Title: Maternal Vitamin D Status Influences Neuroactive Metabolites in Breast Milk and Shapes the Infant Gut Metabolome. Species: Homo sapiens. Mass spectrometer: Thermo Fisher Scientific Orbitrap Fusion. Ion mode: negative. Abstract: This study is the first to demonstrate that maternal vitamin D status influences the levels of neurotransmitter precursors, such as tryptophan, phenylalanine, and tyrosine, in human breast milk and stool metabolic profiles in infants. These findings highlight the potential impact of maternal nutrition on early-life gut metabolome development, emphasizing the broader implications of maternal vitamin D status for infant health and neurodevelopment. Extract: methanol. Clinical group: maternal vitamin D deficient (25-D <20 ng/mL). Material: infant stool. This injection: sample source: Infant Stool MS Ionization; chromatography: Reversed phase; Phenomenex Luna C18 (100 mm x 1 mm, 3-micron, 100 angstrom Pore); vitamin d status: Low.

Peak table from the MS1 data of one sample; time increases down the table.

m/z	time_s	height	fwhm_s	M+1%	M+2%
207.9312	561	1.2e5	31	-	-
117.9286	561	3.8e4	5	-	-
277.0863	561	2.3e4	19	-	-
121.0294	561	3.8e4	6	-	-
144.0666	561	6.5e4	7	-	-
117.0192	561	5.6e4	4	-	-
174.9561	562	5.9e4	23	-	-
103.0400	562	2.0e4	10	-	-
145.0506	562	3.9e4	4	-	-
112.9855	563	4.2e4	6	-	-
129.0557	563	8.4e4	3	-	-
202.0714	564	2.0e4	3	-	-
202.0844	564	1.8e4	16	-	-
129.0557	565	8.8e4	3	-	-
145.0506	565	3.4e4	4	-	-
112.9855	565	4.7e4	3	-	-
114.9340	565	1.7e4	4	-	-
202.0715	566	1.9e4	3	-	-
121.0294	567	4.0e4	3	-	-
112.9855	568	4.3e4	8	-	-
144.0666	569	6.5e4	9	-	-
145.0506	569	3.8e4	3	-	-
129.0557	570	8.9e4	4	-	-
121.0294	570	4.1e4	9	-	-
114.9340	570	1.7e4	10	-	-
159.0663	571	2.0e4	24	-	-
100.0039	571	2.0e4	17	-	-
129.0556	572	8.9e4	2	-	-
145.0506	572	3.6e4	2	-	-
117.0192	572	5.7e4	10	-	-
116.0352	572	1.7e4	45	-	-
144.9918	573	2.1e4	77	-	-
157.0506	573	1.9e4	36	-	-
129.0557	573	9.1e4	4	-	-
117.0192	576	5.4e4	4	-	-
103.0400	576	2.1e4	16	-	-
202.0711	576	2.0e4	6	-	-
117.9286	576	3.6e4	14	-	-
207.9312	576	1.2e5	7	-	-
112.9855	579	4.4e4	5	-	-
131.0349	579	2.2e4	64	-	-
121.0294	579	4.1e4	5	-	-
145.0506	580	3.6e4	3	-	-
180.9894	580	2.2e4	57	-	-
145.9308	580	1.0e5	9	-	-
117.9286	580	3.7e4	7	-	-
144.0666	581	6.6e4	12	-	-
145.0506	581	3.4e4	4	-	-
202.0711	581	1.7e4	5	-	-
100.0039	582	1.7e4	3	-	-
121.0294	583	3.9e4	3	-	-
143.0713	583	1.7e4	114	-	-
171.1027	584	1.9e4	388	-	-
162.9824	585	3.7e4	32	-	-
207.9312	585	1.1e5	5	-	-
117.9286	586	3.6e4	2	-	-
112.9855	586	4.2e4	2	-	-
202.0715	586	1.9e4	9	-	-
129.0557	587	9.1e4	8	-	-
121.0294	587	4.2e4	7	-	-
188.0928	587	6.1e4	17	-	-
115.0400	588	2.6e4	19	-	-
145.9307	589	9.5e4	6	-	-
144.0666	589	6.1e4	5	-	-
117.0192	590	5.8e4	6	-	-
145.0506	591	3.8e4	10	-	-
146.9386	593	7.1e4	21	-	-
117.0192	593	5.3e4	3	-	-
207.9312	593	1.2e5	9	-	-
121.0294	593	4.3e4	4	-	-
144.0666	594	6.1e4	5	-	-
117.9286	594	4.0e4	9	-	-
112.9855	595	4.6e4	5	-	-
145.9308	596	1.1e5	8	-	-
117.9286	596	3.4e4	4	-	-
145.0506	597	3.7e4	3	-	-
121.0294	598	4.0e4	4	-	-
202.0843	598	1.8e4	8	-	-
491.1996	598	3.2e4	13	-	-
144.0666	599	6.8e4	2	-	-
115.0400	599	2.4e4	10	-	-
116.0352	600	1.8e4	29	-	-
146.9386	602	7.2e4	53	-	-
144.0666	603	6.3e4	4	-	-
121.0294	603	3.7e4	6	-	-
202.0712	603	2.1e4	8	-	-
117.0192	603	5.8e4	2	-	-
112.9855	603	4.6e4	7	-	-
145.0506	603	3.7e4	4	-	-
117.9286	605	4.0e4	12	-	-
129.0556	606	8.2e4	2	-	-
145.0506	606	3.6e4	5	-	-
129.0557	608	9.6e4	11	-	-
117.0192	608	5.2e4	7	-	-
112.9855	608	4.7e4	6	-	-
121.0294	610	3.8e4	4	-	-
145.0506	611	3.6e4	7	-	-
144.0666	611	6.6e4	4	-	-
112.9855	612	4.4e4	2	-	-
121.0294	613	3.8e4	4	-	-
117.9286	613	3.7e4	5	-	-
117.0192	614	5.0e4	2	-	-
177.0768	614	2.6e4	12	-	-
144.0666	616	6.5e4	3	-	-
117.0192	616	5.6e4	2	-	-
175.0612	617	2.3e4	22	-	-
144.0666	618	7.3e4	4	-	-
112.9855	618	4.6e4	6	-	-
145.0506	618	4.3e4	4	-	-
117.0192	618	5.5e4	4	-	-
121.0294	618	4.0e4	4	-	-
165.0418	619	9.0e4	3	-	-
117.9286	619	3.5e4	2	-	-
202.0711	621	1.7e4	10	-	-
117.0192	621	5.7e4	2	-	-
117.9286	622	3.5e4	3	-	-
129.0557	623	9.3e4	7	-	-
145.0506	623	4.0e4	7	-	-
130.0145	623	1.8e4	88	-	-
144.0666	623	6.5e4	4	-	-
159.0663	623	2.0e4	41	-	-
202.0714	624	1.9e4	4	-	-
274.0934	625	2.9e4	11	14	-
202.0846	625	1.7e4	8	-	-
144.0666	626	6.2e4	2	-	-
207.9312	626	1.2e5	13	5	-
277.1193	626	2.9e4	16	18	-
121.0294	627	4.0e4	8	-	-
129.0557	628	9.2e4	7	-	-
115.0400	628	2.6e4	44	-	-
116.0352	628	1.9e4	188	-	-
144.0666	628	6.5e4	6	-	-
112.9855	628	4.8e4	10	-	-
100.0039	628	2.0e4	53	-	-
103.0400	629	2.4e4	66	-	-
121.0294	630	4.1e4	5	-	-
339.1305	630	1.7e4	9	-	-
161.0456	631	6.7e4	6	-	-
117.9286	632	3.4e4	2	-	-
143.0713	633	1.8e4	42	-	-
287.0885	634	1.8e4	12	-	-
161.0455	634	7.8e4	3	8	-
145.0506	634	4.3e4	5	-	-
145.9307	635	1.2e5	7	-	-
117.0192	635	5.0e4	3	-	-
121.0294	635	4.2e4	5	-	-
131.0349	635	3.9e4	14	-	-
247.9625	636	2.4e4	78	-	-
117.9286	637	3.6e4	5	-	-
145.0506	638	4.5e4	4	-	-
309.1091	638	2.6e4	11	18	-
117.0192	640	5.8e4	10	-	-
112.9855	640	4.5e4	5	-	-
121.0294	641	4.1e4	2	-	-
145.9307	641	1.2e5	6	-	-
129.0557	642	9.2e4	10	-	-
202.0844	643	1.7e4	10	-	-
117.9286	644	4.6e4	8	-	-
121.0294	644	4.0e4	4	-	-
182.0281	644	1.7e4	8	-	-
129.0557	645	9.1e4	2	-	-
145.0506	645	5.2e4	4	-	-
283.0758	645	8.8e4	9	12	4
112.9855	646	4.8e4	5	-	-
129.0557	646	9.4e4	4	-	-
144.0666	646	6.5e4	13	-	-
117.9286	647	3.8e4	2	-	-
202.0712	649	2.0e4	6	-	-
117.9286	649	4.1e4	7	-	-
144.0666	651	6.9e4	3	-	-
202.0713	651	2.1e4	4	-	-
144.0666	652	6.7e4	4	-	-
121.0294	652	4.2e4	9	-	-
117.0192	653	5.8e4	15	-	-
103.0400	654	2.2e4	39	-	-
145.0509	655	4.3e4	2	-	-
177.0404	655	3.1e4	466	-	-
112.9855	656	5.2e4	10	-	-
121.0294	656	4.3e4	4	-	-
202.0845	656	1.7e4	9	-	-
145.0506	656	4.9e4	10	-	-
129.0557	657	9.8e4	6	-	-
115.0400	657	2.4e4	13	-	-
195.0523	659	2.0e4	7	-	-
194.0684	660	4.6e4	8	9	-
282.1095	660	2.2e4	8	-	-
225.0881	660	6.7e4	9	12	-
121.0294	661	3.9e4	4	-	-
117.9286	663	3.9e4	9	-	-
117.0192	663	5.3e4	2	-	-
271.0150	664	1.8e4	7	-	-
112.9855	665	5.0e4	9	-	-
117.9286	666	3.7e4	6	-	-
317.0200	666	2.6e4	7	-	-
318.0281	666	2.2e4	7	-	-
143.0713	666	1.7e4	6	-	-
156.0666	667	1.7e4	110	-	-
144.0665	668	6.6e4	9	-	-
121.0294	668	4.2e4	3	-	-
141.0305	668	2.6e4	91	-	-
